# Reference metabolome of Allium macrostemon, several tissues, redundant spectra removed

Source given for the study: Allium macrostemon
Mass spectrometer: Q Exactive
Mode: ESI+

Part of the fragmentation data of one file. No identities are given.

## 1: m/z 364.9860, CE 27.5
1) 58.9958	730
2) 61.0115	1710
3) 73.0114	3149
4) 103.9753	680
5) 104.9832	9999
6) 113.0424	3720
7) 115.0581	1540
8) 136.9549	4040
9) 145.0142	1340
10) 146.0219	830
11) 147.0297	5639
12) 168.9271	3589
13) 210.9740	1760
14) 226.9689	1350

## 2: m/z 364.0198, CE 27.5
1) 58.0660	2469
2) 61.0116	1940
3) 73.0114	2270
4) 96.9241	2390
5) 99.0270	1319
6) 104.9832	9979
7) 138.9705	2359
8) 145.0320	3601
9) 160.0426	1570
10) 162.0585	9999
11) 194.0308	1319
12) 208.9761	1510
13) 226.0027	3230
14) 300.0215	1479

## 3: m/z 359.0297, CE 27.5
1) 58.9959	1190
2) 61.0115	790
3) 69.0708	1780
4) 73.0115	1579
5) 79.0550	950
6) 96.9241	920
7) 97.0655	2459
8) 101.0425	2040
9) 104.9833	4680
10) 111.0268	1120
11) 113.0424	9999
12) 129.0371	5278
13) 130.0450	1240
14) 138.9707	1570

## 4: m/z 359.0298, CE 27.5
1) 58.9959	750
2) 69.0707	1460
3) 73.0115	1310
4) 79.0550	1160
5) 96.9241	660
6) 97.0654	1510
7) 101.0426	1400
8) 104.9832	2629
9) 111.0266	1050
10) 112.0348	730
11) 113.0424	9999
12) 129.0371	3310
13) 138.9705	830
14) 144.0063	780

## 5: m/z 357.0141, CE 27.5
1) 58.9959	830
2) 69.0708	1040
3) 73.0115	3049
4) 79.0549	920
5) 97.0654	1100
6) 101.0425	970
7) 103.9755	1269
8) 104.9833	1240
9) 111.0266	510
10) 112.0346	680
11) 113.0424	9999
12) 129.0372	2090
13) 131.0526	500
14) 136.9550	1319

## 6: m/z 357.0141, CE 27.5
1) 58.9961	780
2) 69.0707	1150
3) 73.0115	3300
4) 79.0549	1140
5) 97.0656	1180
6) 101.0425	1110
7) 102.9676	650
8) 103.9755	950
9) 104.9830	1080
10) 111.0268	650
11) 113.0424	9999
12) 129.0370	1540
13) 136.9548	1479
14) 161.0090	590

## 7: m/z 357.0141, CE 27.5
1) 58.9959	1120
2) 69.0707	1500
3) 73.0115	5297
4) 79.0550	1210
5) 97.0654	1660
6) 99.0269	890
7) 101.0425	1720
8) 102.9676	830
9) 103.9755	2250
10) 104.9833	1820
11) 112.0346	670
12) 113.0424	9999
13) 129.0372	3130
14) 136.9549	2561

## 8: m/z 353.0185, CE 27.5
1) 69.0343	330
2) 73.0115	9999
3) 78.9678	390
4) 85.0291	340
5) 95.0133	510
6) 104.9833	400
7) 106.9989	1510
8) 109.0653	280
9) 125.0601	240
10) 137.0600	250
11) 138.9708	220
12) 153.0549	400
13) 215.0551	300

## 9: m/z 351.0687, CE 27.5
1) 56.9656	1410
2) 119.0194	1450
3) 121.0168	1269
4) 131.0194	1910
5) 145.0346	1880
6) 155.0195	1620
7) 173.0298	2729
8) 185.0296	1540
9) 203.0404	1100
10) 217.0011	1120
11) 249.0284	1529
12) 289.0771	2380
13) 333.0674	1949
14) 351.0699	9999

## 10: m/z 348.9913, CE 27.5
1) 67.0551	510
2) 69.0708	850
3) 79.0550	1030
4) 81.0706	630
5) 93.0704	490
6) 98.9847	480
7) 99.0268	610
8) 101.0426	530
9) 111.0267	590
10) 112.0345	740
11) 113.0424	9999
12) 114.0508	480
13) 129.0373	890
14) 145.0141	1100

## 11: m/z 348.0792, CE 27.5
1) 56.9657	9999
2) 84.9605	1280
3) 86.0971	1610
4) 88.9376	1120
5) 141.0228	820
6) 146.9789	6528
7) 164.9896	7499
8) 183.0000	1020
9) 188.9895	3659
10) 207.0001	4499
11) 234.9950	5561
12) 253.0057	6410
13) 278.0737	1360
14) 348.0793	2871

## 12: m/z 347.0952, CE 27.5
1) 56.9657	9999
2) 72.0816	560
3) 84.0815	3059
4) 84.9604	1970
5) 86.0971	1040
6) 88.9375	1310
7) 129.1025	3020
8) 146.9788	8710
9) 164.9895	9311
10) 183.0001	1450
11) 190.0214	1060
12) 234.0108	6191
13) 252.0215	6171
14) 347.0952	2430
